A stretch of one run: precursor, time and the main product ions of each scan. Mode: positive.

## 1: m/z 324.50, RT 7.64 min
189.0964 | 34; 220.1709 | 25; 235.0973 | 30; 261.1048 | 43; 283.1716 | 37; 297.1924 | 51; 301.1422 | 45; 304.1479 | 29; 305.1596 | 51; 317.1218 | 28; 318.1656 | 31; 319.1158 | 41; 321.1284 | 27; 322.2116 | 100

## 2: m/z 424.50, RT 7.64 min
89.0597 | 30; 133.0869 | 56; 177.1136 | 33; 221.1401 | 11; 265.1652 | 6; 309.1926 | 6; 327.2026 | 8; 362.1517 | 6; 371.2292 | 9; 409.1855 | 11; 415.2548 | 100; 416.2603 | 53; 417.2635 | 14; 419.7603 | 7

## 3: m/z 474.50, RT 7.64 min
246.1847 | 3; 341.0144 | 3; 416.2886 | 5; 434.3034 | 6; 445.1195 | 3; 451.2196 | 3; 452.3118 | 5; 453.2084 | 100; 454.2157 | 38; 455.2131 | 24; 456.2143 | 5; 459.2892 | 4; 460.3012 | 4; 467.1889 | 7

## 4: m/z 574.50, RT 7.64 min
362.1492 | 29; 520.3347 | 38; 552.3260 | 48; 553.3171 | 35; 556.3489 | 76; 559.2895 | 100; 560.2869 | 38; 561.3130 | 37; 563.3351 | 34; 568.2939 | 32; 568.3333 | 34; 569.2870 | 42; 570.3123 | 31; 572.3476 | 68

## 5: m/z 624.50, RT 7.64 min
221.0871 | 20; 355.0688 | 49; 362.1508 | 26; 574.3673 | 27; 602.3579 | 28; 608.3549 | 23; 610.1825 | 82; 610.3461 | 21; 611.1844 | 54; 612.1917 | 40; 612.3159 | 100; 613.3294 | 38; 614.3300 | 42; 615.3555 | 31

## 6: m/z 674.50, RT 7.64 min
642.3939 | 44; 652.3671 | 62; 653.3932 | 83; 654.3500 | 78; 655.4085 | 45; 656.3608 | 77; 657.3542 | 46; 660.8973 | 40; 661.4020 | 46; 663.4073 | 65; 664.3981 | 56; 667.4158 | 100; 668.3620 | 74; 670.3873 | 82

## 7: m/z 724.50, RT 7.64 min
685.4309 | 59; 697.4280 | 38; 697.9567 | 20; 703.3948 | 19; 706.3957 | 24; 707.4140 | 100; 708.4107 | 66; 709.4279 | 46; 711.4017 | 45; 712.4446 | 24; 715.6379 | 21; 715.8876 | 27; 716.1511 | 21; 721.3871 | 39

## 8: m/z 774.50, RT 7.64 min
750.4344 | 19; 751.4043 | 17; 751.4467 | 22; 752.4638 | 17; 753.3968 | 100; 754.4155 | 43; 755.3931 | 18; 757.4481 | 31; 763.4377 | 28; 764.4440 | 26; 765.3936 | 90; 766.4099 | 30; 767.4207 | 82; 768.4318 | 41

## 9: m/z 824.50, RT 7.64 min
709.4243 | 20; 753.4508 | 20; 794.4857 | 25; 800.4357 | 23; 803.9640 | 28; 804.4951 | 21; 806.4685 | 37; 807.4835 | 19; 808.4925 | 100; 809.5076 | 50; 816.4814 | 44; 818.4847 | 31; 819.4716 | 19; 820.4971 | 34

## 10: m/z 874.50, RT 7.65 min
836.4875 | 15; 838.5050 | 78; 839.5060 | 54; 840.5095 | 21; 852.4889 | 18; 854.5058 | 57; 855.5059 | 47; 860.4887 | 100; 861.4916 | 70; 862.4996 | 28; 864.4774 | 36; 865.4687 | 20; 866.4974 | 20; 874.5009 | 16

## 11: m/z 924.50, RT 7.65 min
860.4651 | 29; 901.5192 | 26; 902.5240 | 34; 904.4927 | 34; 905.5109 | 100; 906.5436 | 60; 907.2599 | 25; 908.2698 | 30; 908.4969 | 80; 909.2086 | 35; 909.4908 | 77; 910.5201 | 38; 919.4762 | 53; 920.4907 | 64

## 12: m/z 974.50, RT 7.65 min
949.5726 | 23; 953.5172 | 34; 953.8490 | 61; 954.1849 | 37; 954.5256 | 30; 960.5653 | 16; 961.1771 | 18; 961.5119 | 31; 966.1731 | 17; 967.1768 | 24; 967.5115 | 16; 968.1849 | 15; 971.5598 | 100; 972.5560 | 71

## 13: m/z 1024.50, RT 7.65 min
1000.5752 | 23; 1001.5713 | 31; 1003.5319 | 31; 1003.6026 | 33; 1004.5396 | 33; 1004.6286 | 22; 1005.5496 | 100; 1006.5598 | 49; 1016.5610 | 35; 1017.5582 | 27; 1018.5225 | 30; 1019.5601 | 27; 1020.5646 | 23; 1022.5547 | 19

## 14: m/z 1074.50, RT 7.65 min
1052.3293 | 75; 1055.3458 | 50; 1056.3003 | 75; 1056.6089 | 75; 1056.6522 | 58; 1059.8329 | 58; 1060.6710 | 51; 1062.1559 | 100; 1067.4553 | 51; 1068.5881 | 67; 1069.5837 | 67; 1070.6211 | 96; 1072.5182 | 42; 1072.6107 | 92

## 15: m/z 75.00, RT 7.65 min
51.0222 | 3; 52.9990 | 9; 58.0657 | 6; 58.8758 | 2; 59.0505 | 100; 60.0458 | 11; 60.0596 | 2; 60.0796 | 5; 61.0354 | 41; 65.0434 | 2; 69.0436 | 30; 70.0641 | 8; 72.0405 | 3; 73.0655 | 4

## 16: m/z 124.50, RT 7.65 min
58.0644 | 55; 59.0495 | 29; 59.0718 | 19; 65.0367 | 19; 70.0641 | 12; 72.0796 | 10; 73.0640 | 25; 77.0372 | 14; 91.0545 | 11; 108.0770 | 8; 109.0102 | 8; 114.0894 | 8; 118.0847 | 100; 121.0305 | 14

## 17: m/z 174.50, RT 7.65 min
77.0369 | 24; 93.0687 | 21; 105.0303 | 25; 130.0848 | 19; 133.0678 | 19; 135.0447 | 56; 143.0797 | 19; 149.0232 | 68; 157.0978 | 35; 161.0963 | 27; 162.1127 | 100; 163.0406 | 32; 163.1174 | 43; 170.0976 | 22

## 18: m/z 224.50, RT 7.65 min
77.0365 | 21; 91.0520 | 19; 117.0653 | 19; 134.0587 | 34; 149.0227 | 100; 159.0647 | 26; 165.0525 | 18; 177.1297 | 17; 188.0697 | 25; 205.1585 | 45; 206.1607 | 16; 211.0924 | 21; 214.0889 | 19; 217.1054 | 16

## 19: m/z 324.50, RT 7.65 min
59.0599 | 24; 133.0855 | 31; 189.0921 | 26; 237.1570 | 41; 249.1588 | 24; 261.1015 | 42; 283.1826 | 32; 304.1427 | 41; 305.1512 | 24; 305.1829 | 68; 318.1574 | 64; 319.1738 | 26; 321.1552 | 42; 322.2126 | 100

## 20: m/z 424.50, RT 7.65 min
89.0596 | 31; 133.0865 | 57; 177.1127 | 31; 221.1385 | 12; 265.1642 | 7; 327.2048 | 7; 344.1403 | 6; 362.1520 | 13; 371.2284 | 10; 409.1857 | 9; 415.2545 | 100; 416.2600 | 50; 417.2627 | 13; 419.7572 | 7

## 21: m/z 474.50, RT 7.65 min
246.1871 | 3; 341.0211 | 3; 416.2940 | 4; 429.0861 | 2; 434.3044 | 4; 445.1236 | 3; 451.2106 | 2; 452.3138 | 6; 453.2123 | 100; 454.2162 | 38; 455.2138 | 19; 456.2157 | 5; 460.3116 | 2; 467.1911 | 4

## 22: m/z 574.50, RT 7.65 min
362.1553 | 33; 499.2819 | 24; 503.3183 | 24; 552.3132 | 41; 554.3376 | 29; 556.3442 | 73; 557.3445 | 56; 559.2895 | 100; 560.2991 | 26; 561.3026 | 27; 564.3604 | 20; 568.3206 | 52; 569.3149 | 33; 572.3440 | 23

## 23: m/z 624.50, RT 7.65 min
355.0690 | 59; 362.1518 | 86; 574.3649 | 21; 586.3533 | 34; 602.3663 | 24; 604.3501 | 22; 610.1813 | 79; 610.3299 | 39; 611.1849 | 54; 612.1862 | 41; 612.3188 | 100; 613.3175 | 58; 614.3141 | 42; 616.3809 | 27

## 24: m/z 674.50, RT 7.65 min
429.0887 | 80; 652.3674 | 90; 653.3993 | 100; 654.3793 | 52; 656.3654 | 72; 656.9138 | 56; 658.3679 | 51; 663.4050 | 72; 665.3946 | 60; 667.4178 | 75; 668.3494 | 70; 670.3862 | 80; 671.3856 | 65; 672.3651 | 53

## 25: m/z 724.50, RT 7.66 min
362.1548 | 60; 685.4298 | 28; 697.4279 | 24; 698.4460 | 22; 700.4062 | 20; 704.4211 | 18; 705.4037 | 28; 707.4101 | 100; 708.4170 | 43; 709.4178 | 42; 711.4012 | 20; 712.4030 | 30; 715.8922 | 28; 721.3810 | 24

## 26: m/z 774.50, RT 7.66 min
727.4405 | 54; 743.4393 | 47; 750.4343 | 41; 751.4292 | 47; 753.3936 | 81; 754.4210 | 41; 757.4384 | 42; 759.2183 | 36; 763.4499 | 37; 764.4520 | 38; 765.4078 | 100; 766.3993 | 47; 767.4221 | 84; 768.3955 | 52

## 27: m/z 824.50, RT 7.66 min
753.4611 | 22; 794.4810 | 28; 795.4907 | 25; 796.4973 | 35; 805.4698 | 20; 808.4913 | 100; 809.5036 | 67; 810.4771 | 31; 811.4390 | 26; 816.4593 | 36; 818.4870 | 35; 819.4958 | 21; 820.4783 | 22; 821.5104 | 39

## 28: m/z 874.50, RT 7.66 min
838.5038 | 74; 839.5092 | 54; 840.5087 | 13; 853.5092 | 15; 854.4988 | 52; 855.5068 | 26; 856.5048 | 14; 860.4895 | 100; 861.4919 | 61; 862.4796 | 27; 864.4648 | 27; 865.4720 | 23; 867.5121 | 15; 868.5181 | 12

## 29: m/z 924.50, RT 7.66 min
903.4977 | 33; 904.9352 | 28; 905.5177 | 97; 906.2576 | 27; 906.4913 | 100; 907.5056 | 28; 908.4978 | 84; 909.5184 | 43; 910.1688 | 33; 910.9510 | 30; 911.5028 | 33; 915.5202 | 32; 917.5217 | 29; 922.5233 | 30

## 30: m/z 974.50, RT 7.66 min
949.5767 | 13; 953.5094 | 41; 953.8449 | 45; 954.1754 | 31; 954.5211 | 37; 954.8557 | 18; 955.5189 | 11; 961.1724 | 12; 961.5214 | 24; 967.1848 | 14; 967.5248 | 20; 967.8617 | 19; 971.5457 | 100; 972.5505 | 56

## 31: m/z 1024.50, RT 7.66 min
1002.5756 | 16; 1003.5543 | 100; 1004.5582 | 72; 1005.5399 | 83; 1006.5668 | 34; 1007.5590 | 41; 1011.4309 | 30; 1016.2532 | 15; 1016.5532 | 19; 1017.5470 | 41; 1018.4753 | 17; 1019.5336 | 49; 1020.5677 | 25; 1022.5318 | 19

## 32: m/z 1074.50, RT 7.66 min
1053.5299 | 42; 1056.6167 | 100; 1058.5618 | 42; 1059.5294 | 48; 1060.5731 | 42; 1060.6559 | 61; 1061.3628 | 67; 1061.5935 | 64; 1065.3385 | 48; 1065.5460 | 42; 1068.4152 | 46; 1070.1365 | 48; 1070.4380 | 61; 1072.6179 | 58

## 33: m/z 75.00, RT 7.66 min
51.0217 | 3; 53.0012 | 9; 53.0343 | 2; 55.0525 | 2; 58.0640 | 2; 59.0485 | 100; 60.0468 | 8; 60.0784 | 5; 61.0390 | 19; 62.0395 | 3; 65.0370 | 5; 69.0444 | 10; 70.0628 | 4; 72.0794 | 4

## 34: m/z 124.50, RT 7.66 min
58.0640 | 60; 59.0479 | 15; 59.0708 | 26; 70.0646 | 9; 72.0792 | 11; 73.0645 | 15; 77.0385 | 11; 79.0548 | 8; 91.0540 | 9; 103.0550 | 8; 114.0918 | 10; 118.0856 | 100; 119.0848 | 10; 121.0273 | 11

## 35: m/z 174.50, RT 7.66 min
58.0636 | 21; 73.0630 | 28; 84.9563 | 20; 120.0806 | 24; 135.0421 | 48; 149.0223 | 62; 152.0692 | 30; 157.0939 | 25; 158.0940 | 20; 161.0958 | 26; 162.1113 | 100; 163.0367 | 24; 170.0940 | 23; 171.1016 | 31

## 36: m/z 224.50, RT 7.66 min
91.0549 | 24; 93.0712 | 29; 118.0700 | 30; 134.0621 | 51; 149.0253 | 100; 159.0645 | 36; 165.0578 | 25; 177.0557 | 29; 188.0703 | 53; 189.0606 | 24; 203.1443 | 23; 205.1613 | 85; 217.1049 | 23; 220.1800 | 32

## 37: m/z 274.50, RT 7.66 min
86.0601 | 4; 95.0844 | 6; 98.0595 | 36; 124.0758 | 21; 149.0236 | 100; 150.0276 | 9; 175.1108 | 3; 180.1389 | 57; 181.1422 | 9; 205.0878 | 5; 209.1275 | 7; 265.1922 | 56; 266.1942 | 12; 267.1917 | 4

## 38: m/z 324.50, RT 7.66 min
59.0600 | 17; 180.1375 | 14; 249.1582 | 8; 261.0993 | 17; 265.1897 | 20; 283.1963 | 33; 301.1379 | 10; 304.1490 | 11; 305.1854 | 100; 306.1871 | 15; 318.1588 | 26; 321.1555 | 91; 322.1637 | 14; 322.2095 | 28

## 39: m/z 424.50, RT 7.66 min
89.0590 | 23; 133.0846 | 46; 177.1114 | 31; 221.1379 | 11; 309.1896 | 6; 327.2000 | 8; 344.1393 | 7; 362.1500 | 16; 371.2279 | 12; 409.1811 | 9; 415.2516 | 100; 416.2579 | 67; 417.2580 | 15; 419.7544 | 8

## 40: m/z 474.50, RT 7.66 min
86.0603 | 3; 246.1856 | 3; 341.0204 | 4; 416.2951 | 3; 429.0921 | 3; 434.3029 | 5; 445.1196 | 3; 451.7657 | 2; 452.3125 | 5; 453.2115 | 100; 454.2157 | 36; 455.2140 | 19; 456.2134 | 5; 467.1887 | 6

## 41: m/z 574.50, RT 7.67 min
305.1820 | 95; 362.1561 | 32; 550.7714 | 31; 552.3129 | 54; 553.3198 | 31; 556.3442 | 60; 557.3036 | 29; 558.2702 | 30; 559.2858 | 100; 560.2868 | 39; 561.2831 | 34; 568.2974 | 70; 569.2969 | 38; 572.3483 | 52

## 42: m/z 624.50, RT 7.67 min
283.1968 | 14; 318.1587 | 15; 355.0663 | 28; 356.0703 | 13; 362.1497 | 100; 363.1515 | 28; 606.3254 | 18; 610.1833 | 64; 611.1826 | 39; 612.1818 | 30; 612.3187 | 77; 613.3202 | 40; 614.3273 | 27; 616.3669 | 15

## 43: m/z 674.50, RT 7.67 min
305.1836 | 39; 341.0204 | 40; 362.1567 | 40; 598.3613 | 49; 652.3661 | 50; 653.3771 | 74; 654.3754 | 99; 656.3638 | 100; 663.3968 | 75; 667.4101 | 56; 668.4070 | 67; 670.3824 | 55; 671.3871 | 62; 672.3863 | 60

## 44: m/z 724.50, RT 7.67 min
362.1558 | 53; 685.4220 | 29; 697.4277 | 24; 705.3977 | 24; 706.4042 | 19; 707.4147 | 100; 708.4137 | 47; 709.4242 | 38; 711.4149 | 23; 713.4127 | 19; 714.3828 | 20; 718.9595 | 21; 721.3831 | 32; 722.3786 | 18

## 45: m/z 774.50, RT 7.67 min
727.4539 | 16; 750.4200 | 14; 751.4220 | 28; 753.3896 | 67; 754.3979 | 40; 755.3868 | 13; 757.4386 | 23; 763.4255 | 34; 765.3936 | 100; 766.4111 | 31; 767.4106 | 61; 768.4133 | 25; 770.4222 | 15; 771.4541 | 13

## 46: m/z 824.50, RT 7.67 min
753.4563 | 37; 796.4919 | 51; 804.4603 | 49; 805.4661 | 35; 806.4332 | 53; 807.4804 | 44; 808.4830 | 100; 809.5162 | 50; 811.4143 | 35; 816.4530 | 59; 818.4545 | 73; 819.4715 | 57; 819.9633 | 39; 820.4803 | 47

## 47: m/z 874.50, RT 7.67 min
274.0913 | 6; 838.4997 | 17; 839.5044 | 10; 850.4634 | 8; 851.4587 | 9; 852.5103 | 8; 854.4980 | 22; 855.5032 | 10; 860.4939 | 100; 861.4891 | 54; 862.4890 | 28; 863.4957 | 11; 864.4733 | 21; 865.4850 | 14

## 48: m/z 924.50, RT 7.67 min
903.4398 | 28; 904.4462 | 35; 904.9205 | 29; 905.4720 | 25; 905.5448 | 35; 906.5152 | 100; 907.5042 | 47; 908.4446 | 29; 908.5069 | 68; 909.4822 | 40; 910.5002 | 35; 916.5402 | 19; 919.5327 | 33; 922.4423 | 18

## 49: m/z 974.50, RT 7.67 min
949.5828 | 24; 950.5867 | 20; 953.5139 | 48; 953.8490 | 50; 954.1920 | 59; 954.5234 | 45; 954.8572 | 23; 959.5538 | 33; 961.5169 | 27; 965.5640 | 22; 967.5275 | 28; 968.1890 | 23; 971.5596 | 100; 972.5557 | 95

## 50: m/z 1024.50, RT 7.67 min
1000.5863 | 23; 1001.5686 | 34; 1003.5500 | 53; 1004.5527 | 39; 1005.5508 | 100; 1006.5507 | 53; 1007.5256 | 20; 1007.6029 | 22; 1009.5230 | 17; 1017.5814 | 40; 1019.5925 | 22; 1020.5721 | 17; 1021.5463 | 18; 1022.0721 | 21

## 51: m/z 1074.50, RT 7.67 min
869.3275 | 42; 1054.5620 | 46; 1056.0491 | 51; 1056.6221 | 42; 1057.6638 | 28; 1058.6091 | 28; 1058.6848 | 28; 1059.3190 | 32; 1060.6687 | 100; 1065.0164 | 37; 1068.6372 | 47; 1070.0654 | 26; 1070.6400 | 73; 1072.5754 | 44

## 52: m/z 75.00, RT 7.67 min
51.0229 | 3; 53.0025 | 7; 53.0392 | 6; 55.0533 | 4; 58.0650 | 3; 59.0495 | 100; 60.0511 | 9; 60.0794 | 4; 61.0335 | 20; 62.0296 | 5; 68.0489 | 4; 69.0436 | 19; 72.0815 | 3; 73.0590 | 3

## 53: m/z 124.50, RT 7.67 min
58.0644 | 40; 59.0482 | 43; 59.0723 | 16; 65.0380 | 14; 70.0639 | 12; 72.0798 | 9; 73.0636 | 20; 77.0381 | 11; 79.0538 | 9; 114.0631 | 9; 118.0862 | 100; 119.0867 | 18; 121.0282 | 12; 122.0899 | 11

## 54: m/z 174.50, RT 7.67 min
58.0646 | 26; 73.0640 | 36; 89.0630 | 24; 105.0346 | 28; 105.0701 | 26; 135.0434 | 45; 148.0538 | 23; 149.0240 | 100; 152.0695 | 31; 158.0954 | 23; 162.1123 | 96; 163.0385 | 32; 163.1177 | 32; 172.1007 | 27

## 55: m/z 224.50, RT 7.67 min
93.0700 | 32; 133.0979 | 22; 134.0589 | 59; 140.9991 | 21; 149.0224 | 82; 159.0649 | 30; 161.0943 | 24; 165.0518 | 36; 188.0711 | 30; 193.1321 | 21; 205.1570 | 100; 217.1080 | 28; 219.1746 | 29; 220.1807 | 46

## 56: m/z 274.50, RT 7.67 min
70.0646 | 7; 86.0589 | 9; 95.0847 | 16; 98.0590 | 60; 99.0621 | 6; 124.0751 | 50; 125.0796 | 5; 149.0235 | 57; 150.0263 | 7; 180.1388 | 100; 181.1434 | 18; 209.1292 | 11; 265.1914 | 81; 266.1959 | 26

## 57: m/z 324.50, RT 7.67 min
59.0597 | 17; 98.0589 | 8; 180.1376 | 15; 261.1011 | 6; 265.1929 | 28; 266.1924 | 4; 283.2020 | 32; 284.2067 | 8; 305.1852 | 100; 306.1890 | 19; 318.1642 | 10; 321.1588 | 87; 322.1628 | 21; 322.2148 | 7

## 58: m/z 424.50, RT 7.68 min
89.0590 | 30; 133.0851 | 54; 177.1122 | 30; 221.1377 | 9; 265.1649 | 5; 327.2021 | 5; 344.1411 | 6; 362.1530 | 15; 371.2273 | 10; 409.1832 | 8; 415.2527 | 100; 416.2583 | 46; 417.2571 | 11; 419.7570 | 8

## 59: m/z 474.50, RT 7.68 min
86.0600 | 2; 246.1843 | 2; 341.0189 | 3; 362.1512 | 2; 416.2932 | 2; 434.3010 | 4; 445.1212 | 2; 452.3130 | 5; 453.2098 | 100; 454.2154 | 33; 455.2145 | 20; 456.2126 | 5; 459.2981 | 3; 467.1896 | 4

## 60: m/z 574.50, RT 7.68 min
305.1829 | 100; 306.1841 | 22; 362.1509 | 12; 550.7613 | 9; 552.3195 | 11; 553.3289 | 6; 556.3419 | 10; 558.2516 | 9; 559.2855 | 17; 560.2892 | 7; 561.2656 | 11; 569.2341 | 8; 570.3331 | 11; 571.2669 | 10

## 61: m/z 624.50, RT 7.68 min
283.2003 | 17; 318.1603 | 12; 321.1550 | 22; 355.0686 | 23; 362.1498 | 100; 363.1538 | 25; 602.3552 | 8; 610.1788 | 24; 610.3492 | 10; 611.1772 | 11; 612.1821 | 13; 612.3143 | 28; 613.3214 | 14; 614.3409 | 13

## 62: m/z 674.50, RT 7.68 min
305.1823 | 65; 652.3723 | 66; 653.4017 | 67; 654.3196 | 38; 654.3815 | 50; 655.3787 | 46; 656.3593 | 53; 656.4205 | 40; 658.3436 | 67; 663.4064 | 54; 667.4288 | 100; 668.3457 | 51; 669.3578 | 38; 670.3893 | 70

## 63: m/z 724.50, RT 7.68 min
362.1541 | 58; 363.1570 | 20; 685.4259 | 62; 686.4380 | 27; 697.4276 | 30; 698.4462 | 19; 705.4099 | 19; 707.4076 | 100; 708.4146 | 41; 709.4257 | 32; 711.4114 | 17; 712.4191 | 23; 713.4357 | 19; 721.3942 | 21

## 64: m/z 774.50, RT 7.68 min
750.4168 | 21; 751.4255 | 39; 752.4287 | 24; 753.3944 | 82; 754.4005 | 58; 755.3953 | 19; 757.4600 | 19; 758.4456 | 20; 763.4363 | 24; 764.4427 | 22; 765.4009 | 100; 766.3999 | 28; 767.4263 | 73; 768.4305 | 44

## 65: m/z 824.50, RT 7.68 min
753.4483 | 32; 802.3748 | 24; 806.4553 | 25; 807.4616 | 35; 808.4924 | 100; 809.5037 | 38; 810.4720 | 43; 812.4236 | 30; 816.4652 | 56; 818.4707 | 89; 819.4685 | 59; 820.4830 | 58; 821.4763 | 25; 822.4753 | 24

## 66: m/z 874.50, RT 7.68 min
838.4982 | 32; 839.5161 | 14; 850.4608 | 9; 851.4733 | 9; 854.4962 | 30; 855.5023 | 18; 860.4882 | 100; 861.4805 | 54; 862.4996 | 29; 863.4941 | 13; 864.4621 | 32; 865.4648 | 9; 866.4784 | 10; 874.4941 | 8

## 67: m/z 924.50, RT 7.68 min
900.5139 | 34; 902.5176 | 37; 903.4310 | 62; 903.5513 | 33; 904.4575 | 67; 905.4849 | 43; 905.5530 | 35; 905.7016 | 35; 906.5041 | 86; 906.5549 | 32; 908.4908 | 100; 909.5101 | 37; 914.4395 | 44; 919.5182 | 31

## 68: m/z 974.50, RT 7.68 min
950.5902 | 16; 953.5064 | 21; 953.8611 | 44; 954.1909 | 30; 954.5180 | 25; 954.8629 | 14; 959.5537 | 19; 961.5222 | 22; 964.5390 | 13; 967.1821 | 12; 967.5246 | 27; 968.1777 | 13; 971.5620 | 100; 972.5634 | 54

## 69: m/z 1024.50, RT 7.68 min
882.4224 | 20; 949.5526 | 18; 1001.5403 | 33; 1002.4583 | 29; 1003.5469 | 36; 1004.5848 | 51; 1005.5548 | 100; 1006.5262 | 19; 1007.5312 | 39; 1013.5729 | 25; 1016.2427 | 25; 1016.5189 | 24; 1019.5780 | 22; 1020.5718 | 19

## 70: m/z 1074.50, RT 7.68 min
740.2899 | 66; 869.3206 | 79; 926.3524 | 100; 927.3427 | 52; 1054.5925 | 93; 1056.6146 | 68; 1058.6613 | 40; 1060.6078 | 69; 1064.8551 | 36; 1065.4542 | 36; 1069.1390 | 38; 1070.6146 | 32; 1071.6279 | 89; 1072.5815 | 89

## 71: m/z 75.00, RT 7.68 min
51.0219 | 4; 53.0007 | 10; 53.0391 | 3; 55.0540 | 6; 57.0612 | 4; 59.0495 | 100; 60.0435 | 6; 60.0808 | 7; 61.0383 | 16; 69.0433 | 15; 70.0624 | 8; 72.0423 | 2; 72.0799 | 8; 73.0641 | 10

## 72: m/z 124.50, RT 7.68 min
58.0657 | 77; 59.0488 | 23; 59.0720 | 16; 65.0406 | 22; 70.0666 | 13; 72.0816 | 15; 73.0660 | 14; 77.0411 | 15; 106.0653 | 11; 107.0687 | 9; 118.0866 | 100; 119.0884 | 8; 121.0251 | 11; 122.0974 | 9

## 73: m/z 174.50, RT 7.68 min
73.0657 | 33; 77.0392 | 21; 91.0546 | 26; 107.0511 | 23; 120.0820 | 22; 134.0582 | 27; 135.0449 | 48; 149.0258 | 74; 152.1427 | 22; 157.0868 | 25; 162.1120 | 100; 163.0438 | 25; 163.1231 | 27; 170.0992 | 43

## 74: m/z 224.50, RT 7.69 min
91.0538 | 23; 121.0666 | 23; 129.0682 | 23; 134.0601 | 94; 149.0230 | 100; 159.0664 | 31; 165.0554 | 33; 173.0850 | 26; 188.0723 | 21; 205.1566 | 63; 214.0915 | 21; 217.1110 | 27; 217.1664 | 24; 220.1787 | 20

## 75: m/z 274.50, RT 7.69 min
70.0649 | 11; 86.0603 | 15; 95.0858 | 23; 96.0827 | 7; 98.0599 | 74; 99.0635 | 9; 124.0750 | 75; 125.0790 | 9; 149.0227 | 46; 180.1374 | 100; 181.1405 | 28; 209.1289 | 16; 265.1903 | 77; 266.1929 | 36

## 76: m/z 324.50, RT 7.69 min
59.0604 | 14; 98.0611 | 8; 180.1382 | 16; 261.1012 | 6; 265.1899 | 24; 266.1943 | 4; 283.2015 | 27; 284.2054 | 5; 305.1836 | 100; 306.1864 | 18; 318.1641 | 6; 321.1552 | 86; 322.1603 | 24; 322.2129 | 4

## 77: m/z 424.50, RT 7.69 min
89.0596 | 25; 133.0853 | 46; 177.1120 | 26; 221.1380 | 9; 265.1637 | 6; 327.2033 | 7; 344.1401 | 6; 362.1498 | 13; 371.2276 | 9; 409.1845 | 8; 415.2534 | 100; 416.2595 | 44; 417.2563 | 9; 419.7608 | 6

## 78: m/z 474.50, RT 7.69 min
147.0679 | 2; 246.1844 | 2; 341.0168 | 3; 416.2869 | 3; 434.3022 | 4; 445.1209 | 4; 452.3107 | 5; 453.2109 | 100; 454.2155 | 30; 455.2126 | 21; 456.2153 | 4; 459.2963 | 3; 460.2436 | 3; 467.1908 | 4

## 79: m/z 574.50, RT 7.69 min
305.1832 | 100; 306.1871 | 23; 550.2635 | 6; 550.7631 | 7; 555.3005 | 4; 556.3398 | 8; 557.2805 | 4; 558.2553 | 9; 558.7524 | 4; 559.2836 | 8; 569.2435 | 4; 570.3608 | 7; 571.2676 | 9; 572.3445 | 4

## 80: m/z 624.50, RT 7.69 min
283.2033 | 16; 318.1650 | 13; 321.1599 | 38; 322.1641 | 9; 355.0721 | 15; 362.1530 | 100; 363.1591 | 25; 602.3638 | 8; 610.1853 | 24; 610.3498 | 22; 611.1885 | 17; 612.1862 | 12; 612.3201 | 19; 614.3426 | 15

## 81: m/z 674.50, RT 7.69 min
305.1893 | 56; 652.3716 | 52; 653.3892 | 70; 655.3853 | 61; 656.3638 | 63; 657.3463 | 39; 658.3340 | 56; 661.3846 | 41; 663.3912 | 67; 664.4043 | 42; 667.4180 | 69; 668.4106 | 49; 670.3769 | 100; 671.3724 | 42

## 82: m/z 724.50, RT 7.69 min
362.1503 | 42; 363.1550 | 13; 685.4290 | 56; 686.4249 | 21; 697.4171 | 16; 705.3782 | 12; 707.4100 | 100; 708.4087 | 60; 709.4155 | 33; 711.4468 | 17; 712.4294 | 11; 713.3781 | 12; 715.3826 | 18; 721.4067 | 19

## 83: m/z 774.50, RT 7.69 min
728.4368 | 21; 751.4355 | 42; 753.4188 | 84; 754.3994 | 21; 757.4514 | 32; 758.2191 | 29; 758.4280 | 24; 759.2275 | 23; 763.4325 | 36; 764.4437 | 30; 765.3933 | 57; 766.3959 | 36; 767.4183 | 100; 768.4257 | 31

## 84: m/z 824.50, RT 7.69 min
796.5074 | 17; 808.4923 | 66; 809.4905 | 36; 810.4838 | 26; 811.4575 | 18; 812.4667 | 24; 814.4749 | 27; 816.4622 | 46; 817.4354 | 26; 818.4763 | 100; 819.4780 | 65; 820.4925 | 40; 821.4955 | 30; 822.5046 | 20

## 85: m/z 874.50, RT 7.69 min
836.4778 | 6; 838.5055 | 28; 839.5122 | 12; 851.4727 | 10; 852.5153 | 8; 854.5001 | 25; 855.5004 | 12; 860.4902 | 100; 861.4981 | 49; 862.4982 | 17; 863.4954 | 19; 864.4607 | 31; 865.4715 | 19; 866.4630 | 14

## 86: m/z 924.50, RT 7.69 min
903.5378 | 52; 905.4521 | 80; 905.5026 | 100; 906.4641 | 66; 907.4977 | 49; 908.4955 | 70; 908.5430 | 43; 909.4937 | 81; 910.4873 | 49; 916.4453 | 42; 918.5239 | 64; 919.5076 | 45; 920.3010 | 55; 921.5031 | 57

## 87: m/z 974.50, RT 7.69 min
950.5884 | 16; 953.5132 | 25; 953.8506 | 27; 954.1799 | 33; 954.5165 | 30; 959.5612 | 18; 960.5704 | 14; 961.5093 | 20; 963.5175 | 12; 966.5377 | 16; 967.1824 | 15; 967.5285 | 12; 971.5544 | 100; 972.5520 | 58

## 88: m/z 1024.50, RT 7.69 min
987.5346 | 16; 1002.5322 | 22; 1003.5452 | 59; 1004.5035 | 18; 1004.5775 | 34; 1005.5420 | 100; 1006.5202 | 43; 1006.6245 | 18; 1007.5449 | 31; 1011.5095 | 14; 1016.3589 | 14; 1016.5538 | 19; 1017.5298 | 14; 1019.5536 | 40

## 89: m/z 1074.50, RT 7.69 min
611.2407 | 29; 723.2729 | 28; 740.2971 | 100; 852.2943 | 27; 869.3247 | 90; 870.3228 | 38; 871.3326 | 23; 927.3406 | 36; 1056.3804 | 31; 1056.6237 | 30; 1061.6464 | 47; 1065.7944 | 25; 1070.6454 | 26; 1072.5646 | 25

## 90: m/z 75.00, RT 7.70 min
53.0023 | 10; 53.0408 | 5; 55.0547 | 7; 56.0516 | 3; 58.0338 | 5; 58.0649 | 8; 59.0503 | 100; 60.0780 | 7; 61.0399 | 27; 65.0379 | 3; 69.0454 | 9; 70.0695 | 12; 72.0811 | 4; 73.0641 | 4

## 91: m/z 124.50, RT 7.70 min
58.0658 | 65; 59.0500 | 41; 59.0732 | 23; 65.0401 | 19; 70.0656 | 17; 72.0815 | 12; 73.0651 | 22; 77.0393 | 18; 79.0545 | 11; 83.0611 | 10; 92.0473 | 8; 114.0902 | 12; 118.0866 | 100; 121.0299 | 11

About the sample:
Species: Homo sapiens
Mass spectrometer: TripleTOF 5600+
Method: SWATH positive mode
Clinical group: NASH without carcinoma
Material: serum
Data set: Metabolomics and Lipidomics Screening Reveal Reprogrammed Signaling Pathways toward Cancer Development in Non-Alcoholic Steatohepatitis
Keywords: NASH, HCC, Cancer, Metabolomics
